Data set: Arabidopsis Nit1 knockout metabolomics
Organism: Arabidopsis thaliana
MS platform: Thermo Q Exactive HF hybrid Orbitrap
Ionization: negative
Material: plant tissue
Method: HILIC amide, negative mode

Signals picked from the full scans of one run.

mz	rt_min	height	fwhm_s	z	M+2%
815.500	4.30	7.3e5	5	1	-
86.756	4.30	4.0e5	8	-	-
817.514	4.30	3.6e5	3	1	-
164.835	4.30	3.5e5	16	-	-
88.987	4.30	3.4e5	8	-	-
309.046	4.30	3.0e5	9	-	-
255.013	4.30	2.9e5	11	-	-
259.119	4.31	8.4e5	4	-	-
131.022	4.32	3.8e5	5	-	-
253.940	4.33	2.9e5	7	-	-
397.808	4.33	4.6e5	6	-	-
68.997	4.33	3.2e5	10	-	-
208.786	4.33	3.1e5	5	-	-
359.834	4.33	2.7e5	4	-	-
143.034	4.34	7.4e5	5	-	-
241.758	4.34	3.4e5	4	-	-
80.915	4.35	4.5e6	3	-	-
78.918	4.35	4.0e6	4	-	-
296.034	4.35	6.8e5	19	-	-
290.955	4.35	5.7e5	5	-	-
67.736	4.35	3.9e5	4	-	-
68.236	4.35	3.5e5	4	-	-
395.811	4.35	3.3e5	5	-	-
294.688	4.35	3.3e5	2	-	-
173.052	4.35	3.0e5	3	-	-
135.044	4.35	2.9e5	5	-	-
99.044	4.35	2.8e5	4	-	-
222.765	4.36	9.4e5	4	-	-
206.789	4.36	5.2e5	5	-	-
288.957	4.36	4.7e5	4	-	-
204.791	4.36	3.8e5	6	-	-
250.739	4.36	3.0e5	3	-	-
296.687	4.36	3.0e5	3	-	-
421.051	4.36	2.9e5	3	-	-
91.002	4.36	1.9e6	6	-	-
224.763	4.36	6.5e5	5	-	-
220.767	4.36	3.9e5	4	-	-
547.146	4.36	2.9e5	6	-	-
178.815	4.37	1.0e6	9	-	-
134.046	4.37	6.5e5	1	-	-
83.013	4.38	1.6e6	7	-	-
180.812	4.38	4.4e5	8	-	-
295.103	4.38	4.0e5	5	-	-
89.023	4.39	1.2e6	11	-	-
115.002	4.39	1.1e6	3	-	-
417.141	4.39	9.8e5	6	-	-
176.817	4.39	6.1e5	8	-	-
132.867	4.40	1.0e6	3	-	-
345.119	4.41	1.7e6	6	1	-
297.101	4.41	3.1e5	4	-	-
319.130	4.41	2.8e5	5	-	-
122.975	4.42	4.4e6	6	1	-
353.859	4.42	9.4e5	11	1	-
129.038	4.42	6.4e5	35	-	-
325.078	4.42	4.9e5	22	-	-
321.027	4.42	3.6e5	8	-	-
439.174	4.42	3.0e5	3	-	-
584.199	4.43	2.9e5	7	-	-
309.119	4.44	3.7e5	7	-	-
361.151	4.44	2.8e5	9	-	-
521.203	4.44	6.7e5	5	1	-
91.002	4.47	1.8e6	5	-	-
209.066	4.47	1.0e6	10	-	-
309.083	4.49	4.6e5	6	1	-
444.137	4.49	3.4e5	9	-	-
89.023	4.51	9.3e5	2	-	-
146.965	4.51	8.0e5	14	-	-
142.050	4.52	1.2e6	5	1	-
115.002	4.52	9.6e5	9	-	-
162.939	4.52	4.0e5	10	-	-
119.946	4.52	3.0e5	11	-	-
186.113	4.52	3.0e5	19	-	-
160.061	4.52	1.6e6	5	1	-
91.002	4.53	1.9e6	3	-	-
100.003	4.53	1.3e6	10	-	-
72.992	4.53	1.1e6	12	-	-
163.060	4.53	8.1e5	16	-	-
100.932	4.54	7.3e5	6	-	-
98.024	4.54	3.0e5	5	-	-
195.810	4.55	1.6e6	10	-	-
197.807	4.56	2.1e6	10	-	-
91.003	4.56	1.7e6	2	1	-
134.864	4.56	1.1e6	17	-	-
199.804	4.56	9.7e5	14	-	-
312.138	4.56	5.6e5	10	-	-
280.083	4.56	3.7e5	8	1	-
164.835	4.56	3.3e5	17	-	-
581.189	4.56	3.1e5	4	1	-
263.016	4.56	2.7e5	17	-	-
190.928	4.58	3.1e5	16	-	-
71.013	4.58	1.1e6	4	-	-
214.880	4.59	8.8e5	13	-	-
216.877	4.59	2.9e5	12	-	-
111.008	4.61	2.7e6	2	-	-
189.857	4.61	8.1e5	13	-	-
187.860	4.62	1.3e6	14	-	-
114.018	4.62	2.9e5	17	-	-
241.899	4.62	2.8e5	10	-	-
301.106	4.62	2.7e5	6	-	-
311.135	4.62	4.4e6	9	-	-
